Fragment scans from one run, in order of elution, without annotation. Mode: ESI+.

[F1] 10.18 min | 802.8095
	117.0922:10
	159.1212:7
	161.1197:11
	173.1152:6
	175.1345:8
	223.1481:6
	231.1565:7
	357.2327:6
	373.2299:7
	413.2658:100
	414.2670:25
	415.2667:11
	533.3347:6
	550.3737:6
	594.3922:6
	607.3977:6
	651.4263:6
	709.4659:7

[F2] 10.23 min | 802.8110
	115.0752:7
	117.0912:6
	147.0991:7
	161.1161:11
	175.1340:5
	219.1567:8
	231.1624:5
	277.2039:6
	301.1447:5
	413.2658:100
	414.2687:34
	549.3630:5
	607.3990:8
	651.4312:7
	666.4387:5
	723.4840:5
	753.4927:7
	767.5121:5

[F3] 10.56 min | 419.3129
	127.1480:5
	149.0238:20
	172.0935:5
	419.3093:100

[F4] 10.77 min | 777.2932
	117.0896:40
	233.1745:41
	447.2894:78
	491.3180:46
	505.3380:43
	549.3615:49
	550.3663:45
	563.3755:48
	593.3922:47
	607.4035:70
	621.4180:40
	651.4291:100
	665.4418:59
	709.4672:56
	723.4788:69
	767.5133:49
	774.7833:44
	777.3036:41

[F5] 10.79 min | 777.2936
	117.0914:72
	175.1330:78
	389.2549:65
	447.2932:62
	504.3268:44
	505.3345:45
	549.3582:92
	563.3737:67
	593.3889:83
	607.4077:100
	621.4148:52
	651.4294:62
	665.4463:95
	679.4653:48
	709.4700:44
	723.4814:80
	767.5106:61
	777.2966:46

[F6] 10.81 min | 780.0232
	147.1004:22
	389.2535:20
	491.3190:27
	549.3590:31
	593.3867:37
	607.4043:37
	620.4080:18
	621.4145:20
	665.4449:34
	679.4600:27
	709.4689:31
	723.4819:42
	737.5081:20
	767.5167:26
	776.2718:18
	776.5278:24
	778.2767:18
	780.0281:100

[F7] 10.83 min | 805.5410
	115.0773:30
	117.0914:37
	161.1172:28
	173.1158:26
	175.1344:28
	491.3193:27
	535.3460:29
	549.3617:29
	563.3749:30
	607.4059:45
	665.4464:40
	709.4738:37
	723.4886:36
	767.5076:35
	802.5850:26
	803.0587:26
	803.8057:42
	805.5396:100

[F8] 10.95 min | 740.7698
	117.0916:64
	175.1339:61
	179.1156:62
	389.2532:54
	447.2925:64
	491.3259:64
	505.3352:85
	549.3619:52
	563.3748:100
	607.4003:98
	621.4178:81
	665.4388:93
	679.4615:56
	709.4714:62
	723.4847:73
	724.4868:53
	737.5023:90
	738.5062:92

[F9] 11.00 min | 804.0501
	117.0898:62
	161.1177:52
	375.2338:34
	447.2917:41
	491.3200:59
	505.3295:44
	607.4016:75
	651.4274:68
	652.4362:36
	665.4417:65
	666.4445:37
	709.4703:77
	723.4890:35
	767.5154:45
	781.5266:34
	801.5553:41
	802.0425:42
	804.0526:100

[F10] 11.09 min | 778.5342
	115.0751:43
	175.1333:50
	389.2486:43
	491.3189:37
	505.3376:38
	549.3600:38
	563.3765:40
	607.4005:39
	665.4416:38
	679.4628:39
	695.4546:35
	723.4923:37
	767.5092:66
	776.0217:76
	776.2735:63
	776.5150:90
	777.0291:35
	778.5342:100

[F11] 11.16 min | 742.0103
	161.1161:55
	175.1339:66
	233.1765:54
	491.3194:62
	505.3345:87
	549.3631:68
	563.3807:100
	607.4029:84
	621.4195:76
	651.4331:51
	665.4484:53
	679.4586:59
	735.4919:55
	738.5059:54
	739.4855:64
	739.7550:83
	740.4958:70
	742.0150:65

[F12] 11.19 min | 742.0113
	117.0922:41
	389.2490:40
	447.2933:63
	505.3341:64
	549.3630:45
	563.3764:60
	607.4026:76
	621.4177:63
	665.4469:58
	679.4567:71
	709.4758:49
	723.4890:52
	737.5027:62
	739.4979:100
	739.7491:80
	739.9990:93
	740.2490:52
	742.0016:79

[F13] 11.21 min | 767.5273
	117.0922:29
	173.1176:29
	389.2524:34
	491.3179:43
	505.3341:65
	549.3613:60
	563.3786:37
	607.4034:52
	651.4209:33
	665.4455:64
	709.4734:43
	723.4836:39
	765.0131:41
	765.2695:66
	765.5155:33
	765.7705:36
	766.0220:34
	767.5211:100

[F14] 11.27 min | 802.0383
	117.0912:79
	161.1171:64
	175.1325:72
	491.3204:56
	505.3302:55
	535.3459:55
	549.3647:70
	562.3707:58
	563.3745:55
	607.4028:73
	651.4299:78
	665.4429:83
	679.4642:68
	709.4749:100
	767.5150:65
	781.5266:62
	800.3113:57
	802.0392:76

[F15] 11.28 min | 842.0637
	115.0760:18
	117.0907:18
	233.1749:16
	375.2331:17
	549.3628:16
	607.3997:21
	651.4272:16
	665.4436:24
	767.5145:19
	805.2902:18
	805.5499:18
	825.5505:16
	838.3091:17
	838.5524:27
	838.8013:16
	839.5832:25
	840.3304:30
	842.0654:100

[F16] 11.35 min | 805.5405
	433.2788:15
	447.2914:15
	491.3205:18
	511.3310:18
	549.3593:16
	593.3863:15
	607.4018:22
	621.4199:17
	651.4266:18
	665.4506:19
	768.5133:15
	781.5265:17
	801.7867:23
	802.0291:22
	802.8041:27
	803.0647:16
	803.8016:20
	805.5410:100

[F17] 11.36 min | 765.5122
	175.1318:40
	233.1723:49
	389.2462:42
	433.2744:43
	491.3199:43
	505.3320:79
	549.3630:81
	563.3766:78
	593.3857:43
	607.4005:63
	608.4065:44
	621.4167:41
	665.4437:100
	709.4703:56
	723.4825:75
	737.5103:39
	763.0240:41
	765.5165:51

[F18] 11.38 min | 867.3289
	117.0922:12
	161.1174:10
	173.1226:9
	175.1364:14
	433.2796:9
	504.3290:8
	519.8262:8
	533.2538:60
	592.2681:30
	593.2751:100
	594.2726:11
	613.3896:7
	665.4350:9
	692.9440:7
	709.4800:11
	737.4776:7
	753.4945:9
	865.0938:10

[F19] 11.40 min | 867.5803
	101.0609:7
	115.0734:9
	117.0919:10
	175.1322:10
	447.2943:10
	497.8190:9
	533.2567:55
	534.2557:11
	563.3676:7
	591.3819:8
	592.2685:54
	593.2766:100
	594.2812:20
	665.4370:8
	666.4459:9
	767.5082:9
	865.8394:12
	867.5874:18

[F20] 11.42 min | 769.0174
	433.2769:21
	447.2951:16
	491.3252:15
	505.3362:24
	549.3633:20
	607.4034:28
	665.4434:31
	709.4708:21
	723.4868:22
	724.4898:16
	737.4990:20
	765.2661:19
	765.5158:21
	765.7653:15
	766.0294:15
	766.5335:20
	767.2788:40
	769.0202:100

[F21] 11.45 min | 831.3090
	115.0756:57
	117.0914:51
	175.1311:44
	179.1131:37
	433.2789:40
	535.3444:38
	549.3580:46
	561.3629:35
	607.4047:37
	651.4262:40
	665.4478:52
	695.4641:31
	709.4715:40
	825.5575:50
	827.5688:46
	828.5776:44
	829.5732:56
	831.3131:100

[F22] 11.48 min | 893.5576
	115.0771:9
	117.0918:11
	161.1191:7
	173.1141:9
	175.1317:9
	281.1798:8
	389.2453:7
	539.2421:100
	540.2459:37
	541.2463:11
	607.3952:10
	643.4494:7
	679.4614:8
	704.4731:9
	737.5006:9
	875.3425:9
	878.5819:7
	893.5533:63

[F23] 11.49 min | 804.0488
	117.0916:38
	491.3152:49
	535.3418:42
	549.3571:58
	593.3864:60
	607.4011:62
	621.4175:40
	651.4255:47
	665.4405:43
	709.4684:62
	723.4837:50
	767.5135:55
	801.5353:42
	801.7817:73
	802.0397:52
	802.2856:75
	802.5402:56
	804.0471:100

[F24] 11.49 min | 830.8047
	161.1171:17
	417.2734:19
	491.3140:21
	549.3606:23
	569.3761:16
	593.3892:19
	607.4006:24
	665.4452:17
	709.4723:22
	753.4965:18
	767.5095:20
	812.8129:17
	827.5570:19
	828.0712:16
	828.3297:25
	828.5746:26
	829.0602:16
	830.8087:100

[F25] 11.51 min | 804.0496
	117.0905:41
	491.3215:41
	549.3577:42
	593.3859:46
	607.4038:65
	621.4168:37
	665.4420:47
	679.4594:37
	709.4680:60
	723.4857:39
	767.5067:53
	781.5157:42
	801.5355:55
	801.7844:67
	802.0406:47
	802.2889:67
	802.5439:58
	804.0438:100

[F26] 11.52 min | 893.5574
	147.1020:7
	161.1181:7
	266.1783:6
	375.2373:7
	437.2735:7
	447.2848:6
	505.3289:7
	526.8375:6
	539.2391:100
	540.2444:33
	541.2498:9
	563.3801:6
	593.3812:6
	607.4111:9
	621.4202:8
	665.4342:12
	723.4915:7
	893.5513:36

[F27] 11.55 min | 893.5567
	117.0914:7
	161.1195:7
	173.1212:13
	175.1353:14
	215.1406:10
	299.1822:10
	389.2487:7
	491.3192:7
	538.2219:7
	539.2415:100
	540.2441:46
	541.2431:14
	593.3799:8
	615.2565:8
	621.9133:8
	753.4977:7
	769.5341:8
	893.5557:56

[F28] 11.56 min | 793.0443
	117.0928:64
	161.1197:63
	175.1347:74
	433.2789:51
	447.2924:52
	453.2873:53
	491.3174:69
	549.3612:67
	593.3887:60
	607.3989:93
	651.4316:96
	665.4447:72
	709.4689:55
	779.7635:55
	790.5310:51
	790.7778:88
	791.0344:100
	791.2867:53

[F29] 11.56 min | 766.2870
	157.1220:52
	175.1344:62
	447.2935:61
	453.2902:64
	505.3360:63
	549.3617:100
	563.3777:80
	593.3884:58
	607.4028:70
	608.4070:52
	621.4164:78
	665.4424:86
	679.4595:52
	709.4673:70
	723.4860:61
	763.7759:51
	764.0242:63
	764.2801:71

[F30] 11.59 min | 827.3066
	115.0747:62
	117.0929:69
	186.1219:61
	535.3507:54
	555.3652:60
	593.3844:100
	594.3893:52
	607.3970:84
	642.4286:50
	651.4280:71
	665.4418:80
	695.4467:70
	709.4658:76
	710.4730:62
	737.5011:62
	767.5114:85
	825.5555:60
	827.3051:76

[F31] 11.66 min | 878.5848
	117.0918:7
	143.1064:7
	389.2495:9
	505.3318:7
	535.2654:14
	536.2646:10
	593.2679:17
	594.2761:25
	595.2781:41
	596.2859:21
	621.4252:7
	679.4465:7
	724.4741:7
	753.4951:7
	873.5776:31
	874.5824:100
	875.5770:35
	876.5906:11

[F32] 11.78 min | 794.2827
	117.0936:16
	175.1321:20
	505.3349:16
	535.3524:19
	549.3608:35
	562.3679:16
	607.3999:29
	621.4216:16
	651.4282:16
	665.4492:23
	679.4603:18
	721.4869:16
	723.4886:22
	767.5157:16
	790.7840:24
	791.5402:18
	791.8012:19
	794.2791:100

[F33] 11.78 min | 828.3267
	101.0588:71
	115.0751:77
	117.0908:90
	173.1159:62
	175.1352:61
	317.1978:81
	433.2764:68
	447.2886:69
	482.3057:63
	491.3175:65
	607.3997:94
	651.4252:71
	695.4651:77
	709.4712:100
	753.4960:61
	826.0542:78
	826.5540:92
	828.3181:83

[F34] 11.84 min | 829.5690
	115.0752:63
	161.1167:51
	389.2530:90
	433.2768:54
	505.3288:53
	549.3594:71
	607.4042:67
	613.9131:65
	651.4319:63
	652.4278:52
	665.4459:87
	767.5117:93
	811.5374:55
	826.5574:64
	827.0729:54
	827.5656:57
	827.8130:89
	829.5699:100

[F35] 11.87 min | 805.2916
	175.1320:17
	505.3367:15
	549.3643:16
	563.3787:13
	621.4165:13
	651.4294:16
	679.4589:13
	709.4677:16
	723.4937:14
	767.5201:16
	768.5112:14
	799.8033:13
	801.5458:15
	801.7919:40
	802.0399:25
	802.5590:15
	803.0659:17
	805.2935:100

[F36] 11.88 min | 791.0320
	175.1325:65
	233.1767:75
	447.2918:65
	549.3598:47
	555.3661:64
	563.3745:59
	607.4034:74
	608.4020:71
	621.4180:81
	651.4295:67
	665.4456:83
	666.4423:49
	709.4713:62
	723.4894:100
	767.5156:66
	787.5547:57
	789.2964:46
	791.0406:81

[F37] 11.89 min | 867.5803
	157.1025:17
	389.2506:13
	433.2806:17
	447.2994:21
	491.3157:14
	533.2543:51
	592.2674:37
	593.2770:100
	594.2798:21
	607.4019:13
	651.4344:16
	665.4449:19
	709.4706:18
	830.8111:18
	831.0650:14
	863.8297:16
	865.1067:14
	867.5835:72

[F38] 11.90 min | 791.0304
	157.1051:41
	375.2409:43
	491.3199:41
	505.3360:65
	549.3612:44
	563.3740:54
	593.3819:45
	607.3997:63
	621.4150:42
	665.4424:90
	709.4741:52
	723.4886:59
	767.5161:58
	781.5218:53
	787.5458:44
	788.8050:53
	789.2961:47
	791.0262:100

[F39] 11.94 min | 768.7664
	117.0926:17
	175.1367:10
	447.2937:12
	505.3344:11
	533.8458:10
	549.3585:13
	563.3760:18
	607.4061:16
	608.4062:10
	621.4194:18
	665.4437:17
	723.4860:11
	737.5015:12
	765.2667:28
	765.5136:14
	765.7639:17
	766.0193:10
	768.7681:100

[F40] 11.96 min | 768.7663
	117.0897:16
	175.1332:16
	389.2520:17
	447.2943:14
	491.3195:17
	505.3352:20
	549.3637:23
	563.3768:18
	564.3803:13
	569.3733:14
	607.4017:22
	665.4442:14
	679.4617:14
	765.2673:37
	765.5163:45
	765.7737:16
	766.0209:19
	768.7673:100

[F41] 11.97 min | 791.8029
	117.0908:62
	433.2763:57
	505.3324:66
	506.3344:52
	563.3735:56
	607.4011:94
	621.4191:54
	651.4271:61
	665.4446:65
	709.4666:88
	723.4855:99
	737.5021:56
	767.5137:62
	789.0419:56
	789.2841:54
	789.5486:57
	789.7881:95
	790.0483:100

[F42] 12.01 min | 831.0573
	115.0761:12
	117.0906:17
	161.1169:14
	491.3191:11
	549.3603:17
	593.3899:13
	607.4025:16
	637.4124:11
	665.4477:15
	666.4452:11
	709.4707:13
	825.5629:13
	827.3108:13
	827.5629:19
	828.0657:15
	828.5756:11
	829.3286:15
	831.0605:100

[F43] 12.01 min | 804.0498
	117.0908:46
	175.1312:47
	266.1721:33
	389.2524:35
	447.2956:35
	535.3446:41
	563.3760:37
	593.3867:39
	651.4299:43
	665.4431:41
	723.4787:43
	781.5411:42
	800.8055:51
	801.5317:63
	801.7866:75
	802.0291:59
	802.5392:44
	804.0462:100

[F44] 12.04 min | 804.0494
	117.0920:92
	175.1314:45
	439.2716:45
	504.8246:45
	535.3497:49
	549.3636:55
	607.3996:80
	621.4174:73
	665.4378:85
	679.4567:62
	737.4960:47
	800.5496:75
	801.5372:69
	801.7823:60
	802.0375:75
	802.2847:99
	802.5449:74
	804.0521:100

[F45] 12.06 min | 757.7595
	117.0920:25
	175.1342:20
	231.1598:16
	447.2878:27
	453.2962:19
	491.3195:22
	511.3372:18
	549.3614:22
	563.3777:16
	569.3863:16
	607.4052:31
	665.4413:22
	679.4588:16
	723.4872:26
	754.0091:19
	754.5153:27
	754.7575:29
	757.7596:100

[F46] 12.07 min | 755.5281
	173.1184:71
	389.2485:61
	460.3011:52
	491.3190:60
	505.3328:95
	540.3576:47
	549.3630:56
	563.3777:54
	607.3979:61
	621.4174:80
	651.4349:48
	665.4341:100
	710.4800:47
	723.4871:69
	724.4926:55
	752.7659:56
	754.0009:90
	754.0097:50

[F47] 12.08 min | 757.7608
	117.0919:15
	161.1159:17
	389.2503:20
	447.2932:15
	448.2942:13
	491.3174:17
	549.3624:24
	621.4191:19
	665.4456:23
	679.4606:19
	723.4870:22
	743.2523:13
	754.0090:16
	754.2540:21
	754.2982:17
	754.5062:33
	755.0365:14
	757.7629:100

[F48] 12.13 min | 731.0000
	117.0896:66
	233.1730:49
	459.2952:48
	489.3155:53
	505.3351:81
	549.3563:60
	561.3582:52
	563.3734:100
	607.4014:57
	621.4151:59
	665.4390:54
	679.4591:74
	723.4895:47
	727.2473:47
	728.4861:54
	728.7379:98
	728.9984:88
	729.2392:72

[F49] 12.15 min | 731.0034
	175.1335:49
	433.2758:27
	447.2946:32
	505.3285:39
	518.3405:39
	563.3749:42
	607.3979:32
	621.4158:32
	665.4490:34
	723.4860:47
	726.7398:34
	728.0815:31
	728.4917:100
	728.7414:42
	728.9961:68
	729.2465:34
	729.4918:41
	731.0056:44

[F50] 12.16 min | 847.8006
	115.0756:9
	175.1320:13
	251.1845:9
	433.3424:100
	434.3477:75
	435.3544:19
	451.3538:25
	452.3559:15
	460.2961:9
	593.3904:9
	738.4945:9
	767.5097:10
	797.5274:8
	828.0826:9
	839.5485:9
	843.6952:17
	844.6996:22
	845.6988:17

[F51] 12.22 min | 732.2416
	117.0921:21
	161.1174:19
	389.2548:18
	447.2931:32
	505.3353:34
	549.3564:32
	563.3824:31
	607.3995:19
	621.4180:35
	622.4211:22
	665.4451:24
	679.4575:17
	723.4859:23
	728.4898:18
	728.7301:26
	728.9909:36
	729.4869:21
	732.2435:100

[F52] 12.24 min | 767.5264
	115.0753:33
	117.0909:39
	447.2934:51
	477.3043:35
	491.3154:56
	549.3574:38
	563.3735:44
	607.4058:38
	621.4181:49
	651.4257:47
	679.4560:48
	709.4679:43
	723.4819:46
	765.0084:86
	765.2648:100
	765.5167:94
	765.7643:88
	767.5231:71

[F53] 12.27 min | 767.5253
	117.0920:33
	431.2802:41
	433.2761:35
	491.3148:36
	549.3574:39
	563.3751:39
	593.3845:33
	607.3995:35
	608.4018:29
	621.4186:43
	651.4355:64
	665.4413:66
	679.4545:33
	765.0072:93
	765.2638:100
	765.5163:92
	765.7714:51
	767.5248:54

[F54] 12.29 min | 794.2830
	117.0911:9
	179.1166:11
	505.3360:11
	549.3566:9
	563.3740:12
	607.4034:18
	621.4131:14
	665.4399:13
	679.4614:11
	709.4678:13
	723.4866:18
	767.5132:14
	790.7823:21
	791.0294:19
	791.2802:21
	791.5400:12
	791.8037:15
	794.2870:100

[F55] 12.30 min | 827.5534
	117.0913:55
	161.1185:38
	175.1311:35
	511.3343:34
	535.3431:46
	584.8865:34
	607.4059:82
	642.4311:36
	651.4252:41
	665.4440:47
	709.4701:38
	723.4849:58
	767.5068:52
	811.5440:39
	824.8234:36
	825.5532:45
	825.8074:50
	827.5535:100

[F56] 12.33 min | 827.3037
	103.0795:35
	233.1746:38
	375.2347:38
	535.3456:44
	549.3547:41
	593.3900:38
	604.4043:35
	607.4073:54
	635.9185:41
	651.4285:62
	665.4410:71
	723.4828:46
	767.5091:34
	781.5271:38
	794.2785:34
	811.5410:47
	825.5676:35
	827.2983:100

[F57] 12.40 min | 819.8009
	161.1191:18
	175.1336:18
	424.2657:15
	447.2954:13
	607.4007:18
	665.4461:29
	709.4738:18
	723.4807:16
	767.5099:19
	781.5304:18
	805.2955:16
	806.0361:15
	816.0576:18
	816.3011:17
	816.5450:19
	816.8016:18
	818.0705:15
	819.8038:100

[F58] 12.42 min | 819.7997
	115.0772:18
	117.0921:36
	161.1163:21
	424.2676:15
	549.3629:15
	607.4034:20
	665.4465:17
	679.4677:16
	767.5051:22
	781.5224:24
	802.0468:15
	802.2891:15
	805.5472:17
	805.7873:14
	816.2952:37
	816.5487:26
	816.8096:22
	819.8035:100

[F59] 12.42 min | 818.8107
	173.1159:39
	295.2070:35
	446.2841:38
	506.3366:37
	549.3641:35
	593.3854:48
	607.4006:43
	651.4243:48
	665.4440:49
	709.4679:58
	767.5049:42
	805.5412:37
	814.0623:39
	816.3005:70
	816.5560:64
	816.7985:100
	817.0430:43
	818.8057:74

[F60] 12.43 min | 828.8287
	179.1156:38
	541.3556:40
	549.3673:41
	550.3651:40
	562.3746:41
	563.3768:46
	621.4171:61
	651.4286:43
	709.4750:49
	723.4886:56
	753.4926:54
	781.5239:68
	825.5482:71
	826.3248:42
	826.5635:50
	826.8120:40
	827.0541:66
	827.3037:100

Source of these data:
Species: Cyanobacteria
Instrument: maXis
Study: Cyanobacteria Plate 32 33 34
Keywords: cyanobacterial extracts
MassIVE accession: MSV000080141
